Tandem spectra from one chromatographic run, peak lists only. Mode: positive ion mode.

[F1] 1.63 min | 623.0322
{"mass_to_charge": [189.0624,286.1247,289.9275,331.9406,351.9487,353.9442,393.9616,413.9691,415.9663,455.9822,456.2012,457.9776,475.9880,477.9839,540.0034,541.0063,558.0140,623.0314],
 "rel": [5.13,10.12,7.60,11.68,10.00,5.11,24.37,16.76,14.41,19.53,5.40,6.12,23.20,37.82,100.00,9.04,35.07,83.16]}

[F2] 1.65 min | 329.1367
{"mass_to_charge": [70.0219,72.0382,84.0409,86.0569,103.0176,107.0138,110.0363,116.0365,120.0472,121.0511,123.0111,129.0710,136.0446,165.0268,173.1024,185.1387,188.0453,229.1330],
 "rel": [10.74,4.90,3.40,12.84,14.34,3.10,4.88,7.12,100.00,11.25,4.49,5.46,19.12,6.99,3.90,5.22,3.38,3.58]}

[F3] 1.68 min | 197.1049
{"mass_to_charge": [70.0222,83.0199,98.0229,98.9379,110.0358,116.9508,123.0099,124.0794,132.9272,138.0353,139.0385,141.1079,150.9398,153.0367,154.0450,169.1063,195.0642,197.1047],
 "rel": [17.96,9.83,16.70,12.65,30.74,6.88,24.40,24.23,8.73,100.00,6.13,7.28,6.21,8.59,53.22,13.15,25.20,14.40]}

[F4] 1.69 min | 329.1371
{"mass_to_charge": [70.0220,72.0389,86.0565,91.0151,103.0176,107.0136,110.0361,116.0367,119.0151,120.0473,121.0507,129.0703,136.0442,165.0275,173.1022,185.1419,188.0442,230.1376],
 "rel": [12.76,5.49,17.88,3.99,12.02,5.90,6.88,16.67,4.57,100.00,6.84,8.57,23.41,6.30,11.46,7.36,4.51,5.24]}

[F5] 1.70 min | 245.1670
{"mass_to_charge": [69.0267,70.0226,84.0035,84.0403,86.0570,110.0357,120.0473,125.0398,130.0334,132.0696,154.0448,181.0728],
 "rel": [8.03,5.83,14.87,6.23,100.00,3.27,15.39,7.07,9.48,4.53,11.95,13.07]}

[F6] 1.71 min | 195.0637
{"mass_to_charge": [70.0222,83.0205,98.0222,109.0042,110.0359,123.0099,124.0782,132.9265,138.0353,139.0380,150.9411,154.0446,195.0636],
 "rel": [6.65,5.26,3.18,3.75,25.61,16.14,3.47,5.39,100.00,3.53,4.18,12.11,28.76]}

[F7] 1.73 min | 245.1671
{"mass_to_charge": [69.0268,70.0228,84.0044,84.0408,86.0569,110.0350,120.0463,125.0384,130.0356,132.0702,154.0452,181.0726],
 "rel": [9.58,5.18,14.49,9.19,100.00,3.55,6.51,4.56,6.76,3.30,9.08,12.48]}

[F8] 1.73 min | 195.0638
{"mass_to_charge": [83.0202,98.0219,110.0361,123.0098,124.0797,132.9262,138.0351,139.0383,154.0435,181.1077,195.0634],
 "rel": [5.70,3.53,25.51,16.21,3.72,3.09,100.00,3.93,6.46,4.31,26.05]}

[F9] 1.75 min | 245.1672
{"mass_to_charge": [69.0272,70.0221,84.0041,84.0401,86.0571,87.0609,120.0467,130.0335,154.0446,181.0719],
 "rel": [7.47,3.58,15.38,6.63,100.00,4.32,7.07,7.13,4.50,15.11]}

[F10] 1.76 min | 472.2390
{"mass_to_charge": [86.0571,127.0539,197.1042,227.1187,228.1220,243.1143,244.1120,245.1674,249.1025,250.1061,264.1063,265.0704,267.1147,273.1115,283.0821,301.0931,319.1050,368.1728],
 "rel": [14.22,6.93,13.84,100.00,15.61,7.23,6.67,13.45,94.48,12.12,8.56,6.26,6.32,9.02,7.78,20.72,15.64,7.26]}

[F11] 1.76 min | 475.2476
{"mass_to_charge": [86.0569,129.0698,153.1098,181.1077,199.1207,227.1183,228.1222,249.1023,250.1056,264.1066,265.0692,267.1148,273.1120,283.0808,301.0917,302.0966,319.1042,320.1090],
 "rel": [8.39,5.65,4.30,7.78,4.32,69.82,10.81,100.00,16.58,6.51,13.55,5.15,6.99,16.87,41.63,6.95,26.12,4.41]}

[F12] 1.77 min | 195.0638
{"mass_to_charge": [83.0200,109.0027,110.0362,123.0096,124.0793,132.9279,138.0355,139.0388,150.9404,154.0446,181.1080,195.0635],
 "rel": [6.39,4.14,26.90,12.65,3.54,3.05,100.00,3.22,3.80,6.19,3.27,27.05]}

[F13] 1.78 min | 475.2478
{"mass_to_charge": [86.0564,110.0357,120.0473,129.0698,181.1077,227.1182,228.1220,249.1022,250.1053,264.1060,265.0692,267.1150,273.1122,283.0806,301.0927,302.0967,319.1046,368.1722],
 "rel": [8.91,5.23,5.43,6.96,6.50,73.39,10.10,100.00,16.81,5.80,14.14,6.04,6.92,17.93,38.79,5.83,30.40,4.32]}

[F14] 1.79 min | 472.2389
{"mass_to_charge": [86.0568,155.0521,181.1078,197.1045,227.1183,228.1213,243.1154,245.1671,249.1023,250.1051,264.1055,265.0700,273.1105,283.0818,301.0931,319.1047,368.1722,368.6735],
 "rel": [14.58,6.08,7.63,10.72,84.23,13.40,7.87,14.94,100.00,11.59,7.13,6.61,6.19,8.40,21.55,15.49,8.87,4.85]}

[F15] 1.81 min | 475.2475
{"mass_to_charge": [70.0223,86.0569,110.0363,129.0699,181.1082,199.1215,227.1185,228.1208,249.1026,250.1051,264.1061,265.0688,273.1123,283.0807,301.0929,302.0947,319.1040,320.1075],
 "rel": [5.22,13.18,5.47,5.95,8.04,4.83,75.20,14.10,100.00,15.12,6.41,15.28,5.91,18.80,43.63,6.84,27.78,6.38]}

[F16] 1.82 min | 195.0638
{"mass_to_charge": [83.0203,109.0036,110.0360,123.0099,124.0802,138.0352,139.0376,150.9402,154.0443,181.1088,195.0641],
 "rel": [7.26,3.88,23.00,16.75,4.02,100.00,4.39,3.79,4.74,3.02,23.72]}

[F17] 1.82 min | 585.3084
{"mass_to_charge": [155.0530,227.1184,228.1209,244.1096,264.1060,265.0807,283.0806,301.0932,319.1035,359.1668,359.6694,360.1628,368.1732,368.6745,414.1900,491.2135,509.2241,510.2279],
 "rel": [6.15,100.00,14.07,8.73,18.41,4.90,5.07,15.12,11.45,36.50,16.83,5.34,26.29,15.31,12.83,19.37,32.84,8.97]}

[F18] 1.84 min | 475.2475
{"mass_to_charge": [86.0202,86.0569,110.0359,129.0704,156.0480,181.1084,199.1202,227.1182,228.1213,249.1023,250.1052,264.1055,265.0690,273.1129,283.0808,301.0925,302.0964,319.1049],
 "rel": [4.64,11.41,5.12,9.46,4.92,6.64,5.38,67.97,11.28,100.00,18.40,6.59,11.61,4.60,17.74,39.09,4.75,25.37]}

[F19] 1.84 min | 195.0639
{"mass_to_charge": [83.0200,109.0037,110.0361,123.0101,123.9733,138.0354,139.0391,150.9389,151.9742,154.0454,181.1079,195.0636],
 "rel": [6.76,4.24,27.34,16.04,3.47,100.00,5.00,3.86,3.28,6.41,4.21,33.35]}

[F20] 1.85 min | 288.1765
{"mass_to_charge": [72.0386,84.0393,86.0202,86.0567,107.9401,110.0374,114.0197,120.0476,129.0702,130.0334,143.0880,153.1100,181.1085,199.1198,227.1180,228.1216,265.0688,283.0805],
 "rel": [45.04,8.88,9.56,100.00,8.42,9.21,6.95,8.90,91.06,14.58,76.46,9.12,7.32,9.58,60.21,14.47,11.84,19.30]}

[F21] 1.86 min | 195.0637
{"mass_to_charge": [83.0200,109.0030,110.0361,123.0096,123.9741,132.9262,138.0351,139.0385,154.0449,195.0640],
 "rel": [7.54,4.79,26.27,15.09,3.90,4.57,100.00,4.47,6.49,25.17]}

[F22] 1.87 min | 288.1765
{"mass_to_charge": [72.0383,84.0405,86.0212,86.0568,107.9396,110.0366,125.9529,129.0703,130.0329,130.0726,143.0878,153.1087,181.1091,199.1203,209.1077,227.1184,265.0684,283.0825],
 "rel": [45.34,9.22,9.81,100.00,7.95,9.68,7.17,87.55,18.16,7.08,63.48,8.33,17.30,9.62,8.31,51.12,11.29,14.33]}

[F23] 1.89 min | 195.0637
{"mass_to_charge": [70.0222,83.0203,109.0043,110.0358,123.0095,123.9741,132.9267,138.0354,139.0378,150.9413,154.0441,169.0012,181.1087,195.0635],
 "rel": [3.94,8.81,5.76,26.76,16.80,3.60,4.37,100.00,4.11,4.06,6.45,3.05,3.65,26.98]}

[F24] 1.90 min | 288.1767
{"mass_to_charge": [72.0382,86.0205,86.0569,87.0595,107.9393,114.0201,120.0473,129.0703,130.0320,136.0802,143.0874,153.1098,181.1093,199.1199,227.1174,228.1223,265.0682,283.0837],
 "rel": [29.10,7.65,100.00,5.91,10.58,7.42,8.48,71.44,15.92,5.91,66.60,8.35,10.28,7.98,45.39,8.89,12.32,15.38]}

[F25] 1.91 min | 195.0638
{"mass_to_charge": [70.0218,83.0200,109.0031,110.0359,118.0002,123.0094,132.9270,138.0350,139.0393,150.9402,154.0444,195.0631],
 "rel": [3.44,9.86,5.03,26.95,3.09,16.72,3.26,100.00,3.13,3.86,4.23,22.19]}

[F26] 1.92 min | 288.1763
{"mass_to_charge": [72.0389,86.0195,86.0568,87.0598,107.9402,110.0364,120.0465,129.0701,130.0325,130.0734,143.0880,153.1093,181.1077,199.1213,227.1190,228.1205,265.0696,283.0791],
 "rel": [35.99,7.02,100.00,8.37,10.13,8.23,6.27,86.82,13.09,6.75,77.00,9.05,9.24,6.78,42.68,8.66,11.74,15.17]}

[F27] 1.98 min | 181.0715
{"mass_to_charge": [70.0226,79.0134,84.0040,86.0580,94.0274,98.0218,98.9381,109.0416,116.9515,117.9997,125.0380,126.0417,126.0956,134.9638,151.0584,153.0737,153.1090,181.0714],
 "rel": [16.96,4.10,5.60,4.33,3.17,4.47,18.68,3.28,10.39,3.77,93.99,6.20,5.18,3.54,3.79,13.93,4.61,100.00]}

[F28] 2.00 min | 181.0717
{"mass_to_charge": [70.0225,84.0038,97.0394,98.0235,98.9381,114.0217,115.0202,116.9514,125.0380,126.0387,134.9652,141.9877,153.0745,181.0715],
 "rel": [14.07,9.68,4.58,4.43,16.32,4.14,3.63,5.35,100.00,5.15,3.01,3.63,20.54,66.21]}

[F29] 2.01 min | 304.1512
{"mass_to_charge": [70.0220,72.0385,84.0414,86.0571,118.0314,120.0469,130.0326,132.0493,143.0874,144.0505,146.0304,157.1042,159.0635,170.0324,181.1076,188.0461,189.0497,227.1182],
 "rel": [8.78,25.27,10.13,28.81,7.82,8.10,10.72,23.74,18.79,20.28,47.46,9.13,45.80,11.10,8.62,100.00,12.42,15.10]}

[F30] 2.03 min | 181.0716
{"mass_to_charge": [68.0057,70.0228,84.0048,86.0570,97.0385,98.0230,98.9388,116.9526,123.0549,125.0380,126.0424,153.0364,153.0747,153.1113,169.9864,181.0713],
 "rel": [3.42,14.66,9.39,3.42,5.39,4.45,22.90,7.30,2.85,91.99,4.60,3.27,13.48,5.51,3.81,100.00]}

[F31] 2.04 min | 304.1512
{"mass_to_charge": [70.0220,72.0382,84.0414,86.0570,110.0358,118.0314,130.0324,132.0489,142.0349,143.0878,144.0505,146.0305,157.1048,159.0637,170.0329,188.0461,189.0484,227.1177],
 "rel": [9.01,21.84,5.84,26.86,6.74,9.25,13.84,22.85,8.08,12.10,26.71,52.34,9.42,54.74,14.61,100.00,12.03,10.64]}

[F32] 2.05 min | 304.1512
{"mass_to_charge": [70.0231,72.0382,86.0571,118.0311,130.0327,132.0491,142.0348,143.0878,144.0505,146.0302,157.1050,159.0635,160.0669,170.0339,188.0458,189.0488,205.0744,227.1186],
 "rel": [9.31,21.37,31.52,6.42,9.20,25.61,6.98,10.56,24.95,44.75,9.95,48.22,5.24,11.74,100.00,8.75,6.56,6.80]}

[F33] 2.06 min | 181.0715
{"mass_to_charge": [70.0221,84.0044,98.0228,98.9382,105.9606,116.9511,125.0383,126.0423,138.0490,153.0738,181.0716],
 "rel": [11.00,7.37,8.98,9.58,3.10,4.39,100.00,4.71,3.54,12.06,71.00]}

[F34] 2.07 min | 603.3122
{"mass_to_charge": [70.0222,127.0547,129.0699,130.0176,136.0442,147.0464,155.0520,169.1062,197.1049,227.0833,227.1176,233.1086,244.1100,245.1128,261.1056,407.1842,504.2430,603.3096],
 "rel": [4.81,4.94,4.49,3.56,12.02,16.47,5.87,13.40,20.47,6.26,6.16,8.62,100.00,15.65,6.18,8.50,4.67,14.18]}

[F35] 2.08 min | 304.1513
{"mass_to_charge": [70.0226,72.0386,86.0571,118.0307,130.0325,132.0487,136.0448,142.0351,143.0876,144.0506,146.0305,147.0342,157.1047,159.0636,170.0329,188.0457,189.0492,205.0733],
 "rel": [6.77,20.69,22.49,9.42,11.08,26.51,6.49,7.57,11.41,22.39,57.18,6.77,8.97,42.14,15.00,100.00,10.72,8.96]}

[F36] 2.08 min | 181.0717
{"mass_to_charge": [70.0223,84.0043,97.0379,98.0227,98.9388,116.9510,123.9743,125.0385,126.0409,153.0724,181.0720],
 "rel": [23.45,7.62,4.69,4.04,10.04,6.77,3.27,100.00,4.31,11.57,94.68]}

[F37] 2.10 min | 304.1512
{"mass_to_charge": [70.0226,72.0382,86.0568,110.0357,118.0321,120.0465,130.0321,132.0491,136.0452,142.0355,143.0878,144.0505,146.0301,157.1048,159.0638,170.0328,188.0458,189.0492],
 "rel": [9.94,17.68,22.34,6.29,7.34,7.24,10.84,23.57,7.10,6.62,7.09,22.24,54.88,6.77,48.51,15.86,100.00,12.05]}

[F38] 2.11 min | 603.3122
{"mass_to_charge": [70.0217,127.0541,129.0698,130.0179,136.0443,147.0468,155.0525,169.1068,197.1045,227.0836,233.1088,244.1098,245.1137,261.1052,360.1808,407.1840,504.2430,603.3084],
 "rel": [6.88,5.72,4.91,4.58,11.50,16.59,7.90,15.41,23.29,6.88,6.00,100.00,15.15,6.04,4.75,8.97,4.94,18.70]}

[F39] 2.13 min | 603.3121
{"mass_to_charge": [70.0222,127.0538,129.0702,136.0444,147.0464,155.0529,169.1068,197.1049,198.1062,227.0825,233.1092,244.1100,245.1133,261.1049,360.1806,407.1840,504.2404,603.3099],
 "rel": [8.85,5.48,4.51,11.30,20.26,7.70,15.50,16.89,4.04,5.66,6.13,100.00,14.82,5.70,5.09,7.46,4.99,16.58]}

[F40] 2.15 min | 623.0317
{"mass_to_charge": [155.0530,269.9198,289.9286,290.9110,331.9408,351.9478,393.9616,413.9684,415.9654,454.2226,455.9815,457.9767,475.9883,477.9841,540.0032,541.0055,558.0134,623.0316],
 "rel": [7.83,5.51,7.08,5.91,11.67,8.19,24.84,14.61,12.79,8.58,19.72,6.52,23.61,40.34,100.00,10.12,34.97,84.91]}

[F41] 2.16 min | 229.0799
{"mass_to_charge": [70.0222,84.0043,125.0382,153.0733,181.0716,182.0749,183.0671],
 "rel": [7.36,3.46,52.73,12.32,100.00,6.04,4.69]}

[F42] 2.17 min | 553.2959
{"mass_to_charge": [70.0223,127.0541,128.0570,129.0708,136.0442,155.0531,156.0540,171.0505,193.0724,229.0973,229.1348,230.1379,268.1127,286.1244,325.1379,399.2156,496.2719,553.2977],
 "rel": [22.17,96.63,11.31,15.83,25.17,100.00,12.02,17.70,9.28,20.79,49.73,10.30,17.43,15.64,16.30,25.68,17.70,38.28]}

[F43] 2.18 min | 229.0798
{"mass_to_charge": [70.0219,84.0041,125.0380,153.0734,181.0716,182.0747,183.0669],
 "rel": [6.49,3.91,51.37,10.88,100.00,6.78,7.84]}

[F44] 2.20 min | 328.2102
{"mass_to_charge": [70.0223,72.0381,84.0409,86.0569,91.0157,110.0366,112.0525,116.0365,119.0154,120.0476,129.0699,136.0444,137.0482,169.1070,183.1241,215.1171,229.1343,230.1366],
 "rel": [37.50,7.39,13.56,18.60,22.67,12.76,4.08,6.01,22.41,20.48,14.01,100.00,7.30,6.39,20.37,20.76,62.11,6.11]}

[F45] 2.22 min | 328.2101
{"mass_to_charge": [70.0222,72.0382,84.0411,86.0569,91.0157,110.0366,116.0363,119.0157,120.0473,129.0704,136.0445,137.0476,169.1064,175.0935,183.1239,215.1169,229.1341,230.1372],
 "rel": [37.74,9.27,11.83,13.81,19.23,11.90,5.60,25.17,22.17,13.50,100.00,8.15,7.40,4.22,15.01,22.13,82.42,6.98]}

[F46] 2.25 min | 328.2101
{"mass_to_charge": [70.0223,72.0384,84.0405,86.0572,91.0158,98.0225,110.0357,119.0153,120.0471,129.0704,136.0445,137.0484,146.0304,169.1070,183.1232,215.1174,229.1339,230.1372],
 "rel": [34.28,5.91,6.93,9.13,20.79,3.77,9.49,20.80,17.96,10.53,100.00,7.98,3.15,6.86,10.27,16.48,78.08,8.45]}

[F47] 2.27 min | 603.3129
{"mass_to_charge": [70.0222,136.0445,147.0468,169.1070,197.1048,198.1067,227.0819,233.1088,244.1099,245.1128,261.1055,360.1815,407.1843,504.2409,603.3113],
 "rel": [5.45,10.50,17.10,14.92,19.41,3.06,5.05,7.23,100.00,14.99,7.76,4.02,8.70,4.92,15.62]}

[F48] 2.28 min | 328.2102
{"mass_to_charge": [70.0222,72.0380,84.0413,86.0570,91.0157,98.0221,110.0354,119.0153,120.0474,129.0701,136.0445,137.0478,169.1066,183.1241,197.1052,215.1168,229.1342,230.1381],
 "rel": [39.23,7.04,7.44,11.86,22.11,3.34,7.67,24.19,16.63,8.18,100.00,9.21,12.41,12.32,4.60,14.49,97.22,8.09]}

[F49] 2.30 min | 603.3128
{"mass_to_charge": [70.0221,130.0178,136.0444,147.0469,169.1066,197.1050,227.0822,233.1083,244.1102,245.1130,261.1057,360.1804,407.1842,504.2412,603.3123],
 "rel": [4.54,3.27,10.11,16.65,13.33,19.14,6.03,7.26,100.00,14.87,6.69,4.06,9.45,5.11,16.46]}

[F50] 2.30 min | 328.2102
{"mass_to_charge": [70.0222,72.0383,84.0408,86.0568,91.0157,110.0358,119.0152,120.0474,129.0706,136.0444,137.0475,169.1066,183.1238,197.1043,215.1175,229.1344,230.1365],
 "rel": [42.80,9.03,7.79,10.35,14.89,5.81,14.78,13.50,8.58,67.29,7.18,14.15,12.71,3.77,9.81,100.00,9.58]}

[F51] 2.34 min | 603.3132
{"mass_to_charge": [70.0222,130.0181,136.0449,147.0468,169.1068,197.1050,198.1069,227.0822,233.1087,244.1104,245.1134,261.1066,360.1810,407.1843,504.2415,603.3124],
 "rel": [7.06,3.73,11.94,20.15,15.69,19.59,3.23,6.56,8.18,100.00,15.04,7.24,4.54,8.57,4.75,14.51]}

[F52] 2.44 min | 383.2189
{"mass_to_charge": [70.0222,86.0570,110.0366,116.0365,120.0471,127.0540,128.0568,129.0698,136.0446,155.0529,156.0558,183.1237,240.1509,268.1482],
 "rel": [16.37,6.08,4.22,5.93,4.60,100.00,7.28,4.48,4.60,91.89,7.95,5.73,5.15,3.37]}

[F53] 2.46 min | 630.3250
{"mass_to_charge": [129.0700,147.0468,169.1068,183.1242,197.1051,211.1222,217.0972,240.1152,244.1101,245.1125,312.1782,318.1525,369.1818,387.1938,391.1887,411.2521,627.3697,630.3242],
 "rel": [8.65,19.48,6.54,7.12,11.65,8.25,17.25,7.41,100.00,17.11,12.74,9.25,8.59,7.89,9.61,13.78,8.31,20.94]}

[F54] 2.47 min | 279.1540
{"mass_to_charge": [86.0571,103.0178,120.0472,121.0506],
 "rel": [15.52,13.15,100.00,8.80]}

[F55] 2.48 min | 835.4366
{"mass_to_charge": [127.0543,155.0532,244.1105,268.1129,286.1245,325.1384,325.1736,394.2364,414.1913,422.2328,493.2373,511.2480,512.2512,553.2964,568.2709,569.2745,592.3078,835.4356],
 "rel": [7.69,14.66,9.02,5.95,4.48,4.25,4.11,7.15,15.65,7.68,3.85,52.69,13.11,5.14,26.39,7.57,6.29,100.00]}

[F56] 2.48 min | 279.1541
{"mass_to_charge": [86.0569,103.0179,107.0140,120.0473,121.0505,136.0446,166.0592],
 "rel": [29.52,13.27,4.96,100.00,8.06,4.30,3.68]}

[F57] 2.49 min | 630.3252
{"mass_to_charge": [70.0223,129.0705,147.0470,169.1067,183.1242,197.1048,211.1222,217.0972,244.1102,245.1127,294.1664,310.1989,312.1779,318.1531,411.2524,412.2557,627.3705,630.3239],
 "rel": [9.67,11.17,21.22,17.69,17.69,30.03,20.73,46.39,100.00,16.31,10.99,9.55,31.88,21.89,33.64,10.03,19.73,20.45]}

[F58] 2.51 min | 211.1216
{"mass_to_charge": [70.0222,86.0567,98.0226,111.9921,114.0570,126.0460,127.0539,137.0398,138.0968,153.0367,154.0449,155.0492,155.1256,166.0950,183.1240,194.0927,211.1219],
 "rel": [31.54,20.61,20.59,4.33,11.45,3.37,4.11,5.64,49.71,13.73,100.00,8.04,14.26,3.67,27.69,4.67,35.84]}

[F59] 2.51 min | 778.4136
{"mass_to_charge": [127.0541,155.0531,187.0836,244.1103,250.1367,268.1128,325.1383,325.1744,341.1704,357.1664,394.2357,422.2326,454.2240,455.2273,511.2476,512.2506,592.3085,778.4131],
 "rel": [14.43,26.95,15.03,8.04,5.40,9.77,11.43,6.91,6.32,25.68,10.88,12.82,83.40,22.61,41.28,11.52,11.30,100.00]}

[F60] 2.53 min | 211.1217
{"mass_to_charge": [70.0223,86.0570,98.0229,111.9921,114.0565,126.0460,127.0539,137.0396,138.0968,153.0370,154.0450,155.0502,155.1259,183.1238,194.0939,211.1218],
 "rel": [30.32,19.30,20.64,3.31,11.27,4.80,4.84,4.63,45.19,15.52,100.00,7.89,16.47,29.39,4.35,33.37]}

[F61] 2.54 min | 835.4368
{"mass_to_charge": [127.0538,155.0530,244.1097,268.1123,325.1379,394.2357,414.1914,422.2309,454.2232,493.2373,511.2472,512.2504,550.2603,553.2958,568.2702,569.2737,592.3093,835.4348],
 "rel": [8.34,16.43,13.49,7.70,5.60,7.89,15.66,8.23,4.94,4.52,52.73,14.01,4.36,17.03,25.51,7.15,6.65,100.00]}

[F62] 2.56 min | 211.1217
{"mass_to_charge": [70.0221,86.0571,98.0228,111.9918,114.0571,126.0464,127.0539,137.0402,138.0970,153.0370,154.0450,155.0499,155.1262,183.1241,194.0939,211.1216],
 "rel": [31.40,20.65,23.40,3.37,12.60,4.15,4.12,5.69,49.85,17.26,100.00,7.06,14.76,28.71,4.75,34.86]}

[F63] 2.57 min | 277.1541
{"mass_to_charge": [70.0222,72.0382,84.0045,86.0568,98.0227,115.0521,120.0475,129.0699,130.0178,147.0466,169.1067,183.1240,197.1048,211.1220,212.1260,227.0819,244.1102,264.1898],
 "rel": [94.14,10.53,28.74,55.08,13.78,14.10,51.61,11.93,56.59,42.14,53.17,93.41,17.65,100.00,12.68,32.96,36.35,11.21]}

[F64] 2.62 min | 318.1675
{"mass_to_charge": [84.0415,86.0568,110.0365,118.0317,120.0469,129.0700,130.0330,132.0497,144.0510,146.0301,147.0330,157.1058,159.0635,170.0339,188.0457,189.0499,205.0738,266.1164],
 "rel": [4.65,47.02,5.93,7.58,7.23,6.60,5.49,4.36,17.44,47.31,4.94,10.01,13.73,6.30,100.00,12.47,8.15,6.13]}

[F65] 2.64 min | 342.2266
{"mass_to_charge": [70.0224,86.0568,183.1240,187.1195,199.1570,211.1226,229.1342,230.1374],
 "rel": [26.03,23.36,10.32,3.22,3.57,3.40,100.00,9.57]}

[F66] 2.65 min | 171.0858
{"mass_to_charge": [115.0199,116.0219,130.0346,142.0323,151.0226,168.0429,169.0496],
 "rel": [25.85,5.93,8.28,5.31,4.62,15.59,100.00]}

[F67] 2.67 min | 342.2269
{"mass_to_charge": [70.0223,86.0570,129.0697,132.0698,183.1239,187.1198,211.1223,229.1344,230.1372],
 "rel": [40.38,29.49,3.04,4.13,37.55,5.16,5.87,100.00,10.33]}

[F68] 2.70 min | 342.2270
{"mass_to_charge": [70.0224,84.0408,86.0570,87.0602,110.0355,120.0479,129.0703,132.0707,183.1240,184.1274,185.1396,187.1192,199.1573,211.1218,229.1343,230.1375,231.1499,245.1670],
 "rel": [74.61,6.84,78.08,3.71,11.51,11.52,8.66,7.32,100.00,7.97,5.15,6.31,6.70,11.47,82.23,8.80,4.66,8.47]}

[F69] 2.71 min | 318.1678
{"mass_to_charge": [86.0570,117.0238,118.0310,120.0469,130.0330,132.0490,133.0525,142.0349,143.0417,144.0507,145.0529,146.0300,157.1054,159.0636,160.0665,170.0332,188.0461,189.0497],
 "rel": [27.59,5.11,5.14,3.86,20.75,51.95,6.14,12.07,3.56,38.57,3.66,20.58,9.30,100.00,11.05,22.42,42.24,3.88]}

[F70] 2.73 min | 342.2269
{"mass_to_charge": [70.0224,72.0379,84.0413,86.0567,110.0364,120.0476,129.0697,132.0703,183.1239,184.1278,185.1399,211.1213,229.1342,230.1373,319.0840],
 "rel": [37.60,3.25,6.12,38.99,8.75,6.84,7.96,3.63,37.55,3.76,8.02,4.62,100.00,12.18,3.93]}

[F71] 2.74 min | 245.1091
{"mass_to_charge": [70.0223,98.0225,103.0178,111.9916,120.0472,121.0505,125.0382,126.0460,137.0400,146.0300,148.0460,153.0371,154.0450,155.0479,159.0633,172.0854,217.1121,245.1091],
 "rel": [15.94,6.24,8.43,3.51,52.00,3.54,4.30,3.57,3.66,3.48,3.99,14.29,100.00,6.05,4.16,17.98,6.66,6.25]}

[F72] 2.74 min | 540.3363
{"mass_to_charge": [70.0222,86.0569,98.0229,126.0223,183.1240,184.1274,195.0894,211.1219,212.1246,215.1171,233.1293,308.1829,312.1781,330.1898,331.1931,427.2477,428.2506,540.3361],
 "rel": [15.47,13.07,7.34,13.06,64.75,8.06,9.23,55.13,8.32,5.23,8.58,16.58,7.68,35.91,7.13,100.00,30.54,6.73]}

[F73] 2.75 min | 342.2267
{"mass_to_charge": [70.0223,86.0570,110.0359,120.0473,129.0701,183.1240,185.1395,211.1219,229.1342,230.1376,301.0713,319.0829],
 "rel": [34.28,22.03,3.63,3.77,3.67,18.88,4.24,4.96,100.00,11.05,3.14,5.42]}

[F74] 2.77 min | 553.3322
{"mass_to_charge": [70.0222,167.0546,183.1240,184.0833,195.0527,211.1220,212.0811,229.1345,230.1374,267.1172,308.1471,309.1322,325.1741,326.1617,343.1859,440.2436,441.2463,553.3321],
 "rel": [10.83,9.05,15.91,11.04,8.45,15.47,43.21,100.00,14.49,7.17,7.04,18.26,18.87,8.55,10.70,17.16,5.65,20.06]}

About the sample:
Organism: Paenibacillus
Mass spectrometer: impact HD
Medium: Nutrient Broth
Time: 96 h
Material: bacterial culture extract
Project: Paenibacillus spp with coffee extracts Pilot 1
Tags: Paenibacillus, Coffee
